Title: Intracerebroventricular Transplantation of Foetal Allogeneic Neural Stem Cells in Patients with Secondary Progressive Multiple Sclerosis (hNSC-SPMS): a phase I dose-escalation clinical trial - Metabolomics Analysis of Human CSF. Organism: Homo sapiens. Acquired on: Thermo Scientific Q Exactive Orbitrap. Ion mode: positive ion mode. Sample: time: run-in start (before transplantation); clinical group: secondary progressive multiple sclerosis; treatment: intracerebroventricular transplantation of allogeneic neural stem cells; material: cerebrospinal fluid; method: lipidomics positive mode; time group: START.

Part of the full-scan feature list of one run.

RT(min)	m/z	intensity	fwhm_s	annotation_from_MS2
1.57	229.019	6.0e5	8
1.57	266.069	5.8e5	8
1.57	268.978	5.7e5	8
1.57	266.998	5.7e5	8
1.57	213.061	5.6e5	8
1.57	179.877	5.6e5	8
1.57	192.091	5.5e5	7
1.57	174.040	5.1e5	8
1.57	343.089	4.9e5	10
1.57	212.081	4.5e5	10
1.57	171.014	4.5e5	7
1.57	284.029	4.5e5	8
1.57	152.023	4.1e5	6
1.57	265.089	3.9e5	7
1.57	286.099	3.7e5	10
1.57	208.031	3.7e5	8
1.57	230.000	3.6e5	8
1.57	230.998	3.5e5	7
1.57	230.980	3.2e5	7
1.57	252.035	3.2e5	7
1.57	287.097	3.1e5	10
1.59	389.111	3.8e7	8
1.59	406.138	2.0e6	8
1.59	285.117	8.5e5	10
1.59	471.102	5.0e5	7
1.59	393.105	3.7e5	8
1.61	359.028	6.0e5	12
1.63	403.127	1.6e6	4
1.63	408.117	1.5e6	6
1.63	237.079	1.4e6	5
1.63	391.090	1.2e6	6
1.63	355.284	1.2e6	13
1.63	433.138	6.2e5	6
1.63	420.153	5.7e5	7
1.63	425.109	5.4e5	5
1.63	395.276	4.9e5	12
1.63	449.078	3.1e5	6
1.73	558.134	8.7e5	5
1.73	630.172	4.9e5	5
1.73	671.198	3.2e5	6
1.79	654.331	2.0e6	5
1.79	637.304	1.6e6	5
1.79	353.266	9.8e5	5
1.79	313.273	6.6e5	6	C19H37O3+
1.79	695.357	6.6e5	4
1.79	331.283	3.4e5	7
1.81	317.089	5.7e5	5
1.83	371.101	2.3e8	10
1.83	554.175	1.7e8	5
1.83	537.149	3.5e7	5
1.83	519.138	1.6e7	5
1.83	559.131	1.3e7	5
1.83	595.201	1.2e7	6
1.83	356.069	9.9e6	10
1.83	357.066	6.1e6	10
1.83	315.092	3.8e6	5
1.83	575.104	3.4e6	6
1.83	582.206	2.7e6	6
1.83	375.093	2.6e6	9
1.83	503.107	1.7e6	5
1.83	568.191	8.0e5	6
1.83	316.092	7.7e5	5
1.83	147.066	6.4e5	28
1.83	268.978	5.0e5	13
1.83	341.053	5.0e5	7
1.83	165.051	4.6e5	29
1.83	581.114	4.1e5	5
1.83	371.301	3.6e5	5
1.86	618.100	8.3e5	5
1.90	223.063	8.2e7	11
1.90	341.108	1.9e7	9
1.90	299.078	1.3e7	7
1.90	224.063	1.1e7	11
1.90	300.060	7.2e6	7
1.90	190.071	4.0e6	7
1.90	248.059	4.0e6	7
1.90	241.074	3.3e6	12
1.90	283.047	3.1e6	6
1.90	229.001	2.2e6	11
1.90	226.042	1.8e6	11
1.90	323.076	1.7e6	6
1.90	287.079	1.6e6	12
1.90	210.102	1.5e6	7
1.90	324.074	1.0e6	7
1.90	302.057	7.5e5	6
1.90	359.119	7.2e5	11
1.90	227.112	6.5e5	7
1.90	228.021	5.5e5	12
1.90	285.009	5.4e5	12
1.90	192.091	5.3e5	7
1.90	267.034	4.2e5	7
1.90	242.073	3.6e5	12
1.92	463.130	1.1e8	10	C23H22F3N2O3S+
1.92	297.082	9.5e7	7
1.92	445.119	7.2e7	7
1.92	299.061	3.8e7	7
1.92	281.050	2.2e7	7
1.92	298.082	2.0e7	7
1.92	485.112	1.9e7	10
1.92	209.102	1.4e7	7
1.92	225.043	1.4e7	11
1.92	429.088	8.7e6	10
1.92	322.077	7.9e6	7
1.92	283.121	7.0e6	12
1.92	167.055	6.1e6	7
1.92	149.045	6.1e6	7
1.92	191.092	5.3e6	7
1.92	301.058	5.2e6	7
1.92	227.022	4.5e6	11
1.92	282.049	3.8e6	7
1.92	501.086	3.6e6	10
1.92	211.081	3.4e6	7
1.92	251.149	3.2e6	9
1.92	207.032	2.6e6	12
1.92	508.188	2.4e6	7
1.92	250.038	2.4e6	7
1.92	521.183	2.4e6	7
1.92	264.090	2.3e6	12
1.92	467.124	2.2e6	10
1.92	283.030	1.9e6	7
1.92	237.079	1.9e6	10
1.92	151.024	1.9e6	7
1.92	338.108	1.6e6	10
1.92	169.034	1.5e6	7
1.92	449.114	1.4e6	9
1.92	192.050	1.3e6	7
1.92	269.069	1.1e6	12
1.92	252.017	1.1e6	7
1.92	462.146	1.1e6	7
1.92	357.140	9.9e5	10
1.92	267.089	9.7e5	12
1.92	289.058	7.6e5	12
1.92	285.117	7.0e5	13
1.92	193.071	6.7e5	9
1.92	168.055	6.6e5	7
1.92	271.048	6.6e5	11
1.92	150.044	5.8e5	7
1.92	179.878	4.8e5	7
1.92	249.057	4.6e5	6
1.92	266.069	4.3e5	11
1.92	213.061	3.9e5	6
1.92	343.089	3.8e5	15
1.92	284.029	3.7e5	7
1.92	489.106	3.5e5	10
1.92	243.071	3.5e5	12
1.92	250.055	3.4e5	11
1.92	252.148	3.4e5	5
1.92	208.031	3.2e5	12
1.92	212.080	3.0e5	9
1.94	494.172	7.0e6	5
1.94	477.146	2.4e6	5
1.94	540.123	9.0e5	6
1.94	499.127	5.2e5	5
1.96	704.189	4.3e5	5
1.98	480.157	4.3e7	9
1.98	505.177	6.5e6	6
1.98	415.036	3.0e6	6
1.98	507.095	1.3e6	5
1.98	523.185	1.2e6	10
1.98	359.028	8.6e5	11
1.98	484.151	8.6e5	10
1.98	489.145	8.1e5	11
1.98	447.099	8.0e5	5
1.98	545.120	7.8e5	5
1.98	486.145	5.8e5	5
1.98	341.017	5.6e5	10
1.98	547.224	5.3e5	5
1.98	373.079	4.6e5	5
1.98	433.137	4.6e5	6
1.98	391.090	3.6e5	6
1.98	605.178	3.6e5	5
1.98	487.166	3.6e5	5
1.98	561.097	3.3e5	5
1.98	475.094	3.1e5	5
2.00	403.127	1.8e6	6
2.00	431.068	9.4e5	11
2.00	425.109	4.8e5	6
2.00	420.153	4.3e5	5
2.00	449.079	3.9e5	12
2.02	690.140	9.3e5	6
2.06	628.194	1.2e8	5
2.06	669.220	1.4e7	6
2.06	633.149	5.4e6	5
2.06	611.167	4.9e6	5
2.06	593.157	3.1e6	5
2.06	649.123	1.6e6	5
2.06	656.225	1.3e6	5
2.06	650.123	1.2e6	5
2.06	642.208	3.9e5	5
2.06	637.145	3.8e5	4
2.08	558.135	1.2e6	6
2.12	695.357	6.0e5	5
2.14	654.330	2.0e6	6
2.14	637.304	1.7e6	5
2.14	614.142	1.1e6	7
2.14	149.023	8.7e5	4
2.16	371.101	2.7e8	7
2.16	554.175	2.2e8	7
2.16	537.149	4.8e7	7
2.16	355.069	4.1e7	7
